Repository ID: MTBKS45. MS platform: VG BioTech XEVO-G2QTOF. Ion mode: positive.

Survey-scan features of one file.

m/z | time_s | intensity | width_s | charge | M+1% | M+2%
210.060 | 112 | 3.5e2 | 1 | - | - | -
101.021 | 112 | 3.2e2 | 1 | - | - | -
221.096 | 112 | 2.8e2 | 1 | - | - | -
381.049 | 112 | 3.4e2 | 2 | - | - | -
380.035 | 112 | 3.0e2 | 1 | - | - | -
186.956 | 112 | 3.3e2 | 1 | - | - | -
201.042 | 112 | 2.9e2 | 2 | - | - | -
268.102 | 112 | 2.9e2 | 1 | - | - | -
130.048 | 113 | 4.0e2 | 1 | - | - | -
158.003 | 114 | 2.6e2 | 2 | - | - | -
186.958 | 114 | 2.7e2 | 1 | - | - | -
583.172 | 114 | 2.6e2 | 3 | - | - | -
210.068 | 114 | 5.5e2 | 1 | - | - | -
201.039 | 114 | 3.0e2 | 4 | - | - | -
175.120 | 114 | 3.1e2 | 1 | - | - | -
307.086 | 115 | 3.3e2 | 1 | - | - | -
186.955 | 115 | 2.7e2 | 1 | - | - | -
152.056 | 115 | 4.5e2 | 2 | - | - | -
583.163 | 115 | 3.7e2 | 2 | - | - | -
410.067 | 116 | 3.4e2 | 1 | - | - | -
425.029 | 116 | 2.8e2 | 2 | - | - | -
160.077 | 116 | 5.4e2 | 1 | - | - | -
307.082 | 116 | 2.9e2 | 1 | - | - | -
137.063 | 116 | 4.4e2 | 1 | - | - | -
241.157 | 117 | 5.1e2 | 1 | - | - | -
229.157 | 117 | 3.2e2 | 1 | - | - | -
141.961 | 117 | 3.1e2 | 1 | - | - | -
299.116 | 117 | 3.6e2 | 2 | - | - | -
147.047 | 117 | 3.5e2 | 1 | - | - | -
583.176 | 117 | 3.0e2 | 1 | - | - | -
137.061 | 117 | 2.8e2 | 1 | - | - | -
299.112 | 118 | 3.7e2 | 1 | - | - | -
182.985 | 118 | 2.7e2 | 2 | - | - | -
467.225 | 119 | 2.9e2 | 2 | - | - | -
375.112 | 119 | 2.8e2 | 1 | - | - | -
241.156 | 119 | 4.8e2 | 3 | - | - | -
182.982 | 119 | 2.8e2 | 1 | - | - | -
186.955 | 120 | 4.2e2 | 6 | - | - | -
158.003 | 121 | 3.7e2 | 4 | - | - | -
241.152 | 121 | 3.7e2 | 2 | - | - | -
308.091 | 121 | 2.8e2 | 1 | - | - | -
141.960 | 121 | 5.1e2 | 2 | - | - | -
361.137 | 121 | 2.8e2 | 1 | - | - | -
158.001 | 121 | 2.7e2 | 4 | - | - | -
444.172 | 122 | 3.1e2 | 2 | - | - | -
111.018 | 122 | 2.7e2 | 1 | - | - | -
149.063 | 122 | 2.6e2 | 1 | - | - | -
314.182 | 123 | 4.1e2 | 2 | - | - | -
141.960 | 123 | 5.1e2 | 2 | - | - | -
221.092 | 125 | 4.6e2 | 2 | - | - | -
153.041 | 125 | 4.5e2 | 3 | - | - | -
203.082 | 125 | 4.9e2 | 2 | - | - | -
145.051 | 125 | 4.3e2 | 3 | - | - | -
130.966 | 125 | 3.4e2 | 8 | - | - | -
182.984 | 125 | 3.2e2 | 3 | - | - | -
159.968 | 125 | 3.1e2 | 2 | - | - | -
291.086 | 125 | 4.7e2 | 3 | - | - | -
291.080 | 125 | 3.3e2 | 1 | - | - | -
253.133 | 125 | 2.6e2 | 2 | - | - | -
253.128 | 125 | 3.5e2 | 1 | - | - | -
145.047 | 125 | 3.1e2 | 3 | - | - | -
175.119 | 125 | 3.1e2 | 2 | - | - | -
144.047 | 126 | 3.6e2 | 2 | - | - | -
111.020 | 126 | 2.9e2 | 1 | - | - | -
127.041 | 126 | 2.8e2 | 1 | - | - | -
303.085 | 126 | 3.8e2 | 1 | - | - | -
186.957 | 126 | 4.9e2 | 4 | - | - | -
308.091 | 126 | 2.8e2 | 1 | - | - | -
538.121 | 127 | 5.0e2 | 1 | - | - | -
182.985 | 127 | 2.7e2 | 1 | - | - | -
110.019 | 127 | 3.1e2 | 1 | - | - | -
178.126 | 128 | 2.8e2 | 2 | - | - | -
141.962 | 128 | 3.3e2 | 2 | - | - | -
286.139 | 128 | 5.1e2 | 1 | - | - | -
128.951 | 128 | 3.4e2 | 1 | - | - | -
130.966 | 128 | 3.9e2 | 2 | - | - | -
158.004 | 129 | 3.9e2 | 1 | - | - | -
141.958 | 131 | 5.1e2 | 8 | - | - | -
111.019 | 132 | 2.9e2 | 3 | - | - | -
130.966 | 132 | 4.2e2 | 2 | - | - | -
279.096 | 132 | 2.8e2 | 1 | - | - | -
111.020 | 132 | 3.1e2 | 2 | - | - | -
180.069 | 132 | 4.4e2 | 1 | - | - | -
186.957 | 132 | 5.7e2 | 4 | - | - | -
180.066 | 133 | 5.9e2 | 2 | - | - | -
180.062 | 133 | 3.3e2 | 1 | - | - | -
224.081 | 133 | 3.0e2 | 2 | - | - | -
211.078 | 133 | 3.9e2 | 1 | - | - | -
256.999 | 134 | 2.7e2 | 1 | - | - | -
110.018 | 134 | 2.8e2 | 3 | - | - | -
158.004 | 134 | 3.8e2 | 1 | - | - | -
129.036 | 134 | 5.6e2 | 1 | - | - | -
164.069 | 134 | 2.9e2 | 0 | - | - | -
302.125 | 135 | 3.6e2 | 2 | - | - | -
302.120 | 135 | 4.0e2 | 1 | - | - | -
186.957 | 137 | 6.2e2 | 6 | - | - | -
110.020 | 137 | 2.8e2 | 4 | - | - | -
111.018 | 137 | 2.7e2 | 1 | - | - | -
247.131 | 138 | 2.8e2 | 2 | - | - | -
199.990 | 138 | 2.7e2 | 1 | - | - | -
